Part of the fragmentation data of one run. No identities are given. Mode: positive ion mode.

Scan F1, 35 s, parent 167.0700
strong (>30%): 105.0338 120.0809
medium (5-30%): 81.0685 84.9608 103.9589 106.0387 107.0847 110.0341 110.0705 121.0813 122.0274 124.0886 143.9946 148.0785 149.0093 157.0369 162.0080

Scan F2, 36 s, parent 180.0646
strong (>30%): 180.0645
medium (5-30%): 84.9584 98.9841 110.0718 138.0669 139.0342 141.0233 151.1125 159.0632

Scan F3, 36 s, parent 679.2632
strong (>30%): 337.1037 365.1385 366.1401
medium (5-30%): 338.1079 365.0842 367.1388
weak (<5%): 214.8798 268.1664 331.0674 354.0225 368.2113 438.0472 444.1003 461.9818 507.0844 536.2844 572.9515 604.0057 637.5566 645.9853

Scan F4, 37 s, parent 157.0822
strong (>30%): 112.0756 157.0819
medium (5-30%): 83.0836 87.0435 97.0271 105.0046 105.0239 112.1128 116.0735 124.0444 125.0020 128.9831 138.0205 139.0401 142.0405 152.9909

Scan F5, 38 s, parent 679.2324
strong (>30%): 337.1064 365.1364
medium (5-30%): 338.1115 365.0891 366.1381
weak (<5%): 243.0970 337.0395

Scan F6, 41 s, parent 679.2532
strong (>30%): 337.1051 365.1367
medium (5-30%): 366.1404
weak (<5%): 273.0327 338.1150 365.0900 369.1180 473.0328

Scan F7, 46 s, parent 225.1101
strong (>30%): 225.1105
medium (5-30%): 105.0323 105.0452 116.0672 122.0966 131.0026 131.0797 136.0794 137.1055 139.1132 139.9727 140.0691 165.0573 170.0225 179.0769 180.0622 185.0932 206.0757 207.0776 221.0113
weak (<5%): 157.0118 159.9681 184.9674

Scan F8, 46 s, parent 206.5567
strong (>30%): 162.0551 190.0487
medium (5-30%): 105.0344 128.0375 144.0418 146.0605 148.1074 165.1060 169.9479 171.0656 180.1039 185.8625 197.0178
weak (<5%): 119.0018 137.9823 153.0921 168.9954 188.1003 189.0349 201.9120

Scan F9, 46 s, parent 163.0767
strong (>30%): 105.0327 163.0768
medium (5-30%): 95.0467 105.0122 106.0399 130.0451 134.0350 140.0218 144.0471 145.0126 147.0490
weak (<5%): 126.0212 145.0444

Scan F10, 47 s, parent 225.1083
strong (>30%): 225.1077
medium (5-30%): 82.0644 105.0321 127.0365 136.0053 136.9199 139.0747 142.1261 142.9622 148.0503 150.9810 152.0552 154.9383 159.9721 160.0199 160.0705 165.0605 165.0891 169.8945 171.0745 175.0296 179.0811 182.0764 184.0089 195.9675 206.0166 206.0448 206.0792 207.1484 212.0485 218.0048 221.0135

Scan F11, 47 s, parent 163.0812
strong (>30%): 105.0341
medium (5-30%): 144.0462 145.0177 152.0518

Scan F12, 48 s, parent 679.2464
strong (>30%): 337.1039 365.1360
medium (5-30%): 338.1098 366.1449 469.0428
weak (<5%): 85.0260 235.0636 310.0191 339.1097 357.0260 366.0638 367.0831 386.0616 438.0372 456.5188 483.9604 485.4545 507.7400 613.9417

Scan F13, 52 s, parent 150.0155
strong (>30%): 105.0342
medium (5-30%): 77.0372 84.9601 106.0370 107.0354 118.0639 122.0186 132.0012 148.0586

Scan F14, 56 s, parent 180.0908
strong (>30%): 171.0860 180.0917
medium (5-30%): 98.9835 105.0340 107.0852 118.0457 127.0454 135.0293 142.0268 144.0626 151.0608 162.0847
weak (<5%): 96.9950 115.0090 125.0921 129.0217 133.0199 138.0898 156.0329 160.0719 161.0504

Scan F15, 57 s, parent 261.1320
strong (>30%): 180.0920 261.1300
medium (5-30%): 83.0864 125.0963 127.0091 141.9719 143.1044 151.0419 171.0863 181.0647 181.0894 183.0950 199.0623 217.0730
weak (<5%): 87.0439 95.0492 97.1063 109.0414 114.0553 144.0633 172.0891 173.0478 173.0833 180.0185 181.0440 182.0520 188.0702 235.0862 253.0951

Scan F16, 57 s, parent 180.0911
strong (>30%): 171.0860 180.0908
medium (5-30%): 171.0621
weak (<5%): 85.0678 107.0838 109.0455 136.9768 143.1058 144.0625 145.0643 162.0796 176.9897 177.0506

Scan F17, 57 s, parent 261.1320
strong (>30%): 180.0916 261.1287
medium (5-30%): 125.0969 143.1045 171.0845 181.0918 199.0642 217.0780 218.0761 243.0321
weak (<5%): 101.0654 128.0465 132.1009 144.0645 156.0622 186.0312 191.0598 197.1262 214.0273 235.0844 242.9865

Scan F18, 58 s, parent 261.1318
strong (>30%): 143.1060 171.0866 180.0912 261.1304
medium (5-30%): 125.0977 132.1043 144.0585 149.0507 199.0648 217.0724 243.0326
weak (<5%): 86.0952 99.0445 105.0313 107.0836 129.9700 144.9889 146.9691 168.0244 168.1891 171.0482 181.0922 196.1358 201.9975 202.1064 217.1049 219.0194 235.0849 245.0419

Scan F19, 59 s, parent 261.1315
strong (>30%): 180.0896 261.1293
medium (5-30%): 143.1068 171.0859 199.0664 217.0739
weak (<5%): 77.0371 84.0453 105.0397 123.1110 125.1019 132.0966 139.0157 144.0657 153.0751 154.9444 171.0439 172.0876 173.0577 191.0565 193.9862 198.0568 198.1111 200.0023 201.9898 205.0491 214.0281 215.0247 219.9392 235.0791 242.0132 244.1492 245.0749 251.1810 254.0991 258.9213

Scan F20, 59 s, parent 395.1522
strong (>30%): 233.0782
medium (5-30%): 148.1164 183.0984 217.0715 234.0807 235.0842 253.0064 253.0474 256.0538 257.1029 292.0940 297.0480 328.8028 337.1099 341.1788 357.1244 359.1815
weak (<5%): 121.1015 140.0366 143.1086 180.1074 199.0725 230.0889 234.0444 235.0362 237.0357 237.1213 239.0219 249.1178 271.0642 283.8997 295.0788 303.0921 338.0993 372.9150 393.1972

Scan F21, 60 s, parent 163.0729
strong (>30%): 105.0346 163.0755
medium (5-30%): 106.0491 117.0651 127.0529 158.0334

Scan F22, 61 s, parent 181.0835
strong (>30%): 181.0800
medium (5-30%): 125.0698 125.0994 141.9581 159.9810 170.9714 171.0846 175.0308 178.1148
weak (<5%): 127.0992 129.0104 133.9850 155.9816 159.0247 163.1129

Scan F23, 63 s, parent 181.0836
strong (>30%): 181.0856
medium (5-30%): 88.9338 105.0309 129.0216 131.9783 139.9638 141.0534 146.0595 157.0837 157.9758 159.9485 159.9701 164.0363 171.0877 174.0726
weak (<5%): 109.9686 113.9668 136.1007 136.9308 144.0066 163.0712

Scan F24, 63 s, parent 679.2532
strong (>30%): 337.1051 365.1375
medium (5-30%): 338.1046 366.1417
weak (<5%): 149.0613 173.0655 324.2315 365.0456

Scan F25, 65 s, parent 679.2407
strong (>30%): 337.1046 365.1355
medium (5-30%): 338.1133 366.1399
weak (<5%): 367.1387

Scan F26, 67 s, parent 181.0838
strong (>30%): 181.0828
medium (5-30%): 123.0415 131.9820 137.0589 165.0554
weak (<5%): 97.9684 108.0484 117.0119 121.1006 124.0101 125.0592 137.0245 140.0127 140.9828 141.0383 141.9527 159.9512 168.0335

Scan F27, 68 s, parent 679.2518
strong (>30%): 337.1024 365.1356
medium (5-30%): 338.1107 366.1414

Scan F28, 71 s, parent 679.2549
strong (>30%): 337.1052 365.1360
medium (5-30%): 338.1118 366.1398
weak (<5%): 243.0978 367.1379

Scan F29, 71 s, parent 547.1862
strong (>30%): 337.1054
medium (5-30%): 233.0797 338.1073
weak (<5%): 234.0790 263.0737 337.0112 337.0664 339.1127 407.0484 526.9865

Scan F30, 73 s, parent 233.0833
strong (>30%): 233.0797
medium (5-30%): 105.0340 125.0940 159.9880 181.0621 191.0118 197.0122 199.0737
weak (<5%): 84.9595 90.0524 136.0782 160.9911 167.9384 170.9842 178.9935 183.0209 193.0827 199.0164 209.0694 211.1246 215.0229 217.9887 218.0675

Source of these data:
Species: Homo sapiens
MS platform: maXis
Preparation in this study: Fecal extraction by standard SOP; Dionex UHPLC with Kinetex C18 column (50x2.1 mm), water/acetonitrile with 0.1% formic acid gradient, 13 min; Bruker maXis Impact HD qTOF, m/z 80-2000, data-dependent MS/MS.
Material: feces
Dataset: Danone fermentation study
Accession: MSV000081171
